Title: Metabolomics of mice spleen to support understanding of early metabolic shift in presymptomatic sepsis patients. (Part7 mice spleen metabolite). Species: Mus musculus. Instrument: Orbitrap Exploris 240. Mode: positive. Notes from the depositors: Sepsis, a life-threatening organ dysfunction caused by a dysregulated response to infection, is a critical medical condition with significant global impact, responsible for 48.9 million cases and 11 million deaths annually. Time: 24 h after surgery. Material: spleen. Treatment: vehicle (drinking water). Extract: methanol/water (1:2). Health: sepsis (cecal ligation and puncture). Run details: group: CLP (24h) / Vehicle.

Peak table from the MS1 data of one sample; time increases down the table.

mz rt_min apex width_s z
922.070 7.17 2.6e5 3 -
186.149 7.17 2.5e5 4 -
332.197 7.17 2.2e5 3 -
137.096 7.17 1.6e5 7 -
780.689 7.17 1.3e5 3 -
223.130 7.18 5.1e5 5 -
107.085 7.18 4.1e5 6 -
830.257 7.18 2.9e5 3 -
163.075 7.18 2.2e5 5 -
81.070 7.18 1.9e5 5 -
168.138 7.18 1.7e5 10 -
187.133 7.18 1.4e5 3 -
599.380 7.19 6.3e5 3 2
830.355 7.19 3.3e5 4 -
191.104 7.19 2.2e5 4 -
830.554 7.19 2.1e5 3 -
621.393 7.20 4.3e5 3 2
805.429 7.20 1.9e5 3 2
644.947 7.20 1.4e5 3 -
228.149 7.21 3.5e5 3 -
175.133 7.21 1.4e5 5 -
99.080 7.21 1.3e5 7 -
783.090 7.21 1.3e5 4 -
273.167 7.22 7.3e5 5 -
643.406 7.22 4.1e5 3 -
117.091 7.22 3.7e5 5 -
665.420 7.22 3.0e5 3 2
207.159 7.22 2.7e5 7 -
215.128 7.22 1.5e5 6 -
331.142 7.23 5.1e5 3 -
233.115 7.23 3.6e5 3 -
207.099 7.23 1.5e5 5 -
177.112 7.24 1.4e6 3 -
103.039 7.24 1.3e6 3 -
199.094 7.24 8.7e5 3 -
121.050 7.24 5.5e5 3 -
101.060 7.24 3.8e5 6 -
687.433 7.24 2.4e5 3 -
130.963 7.24 1.3e5 86 -
155.047 7.25 1.2e6 3 -
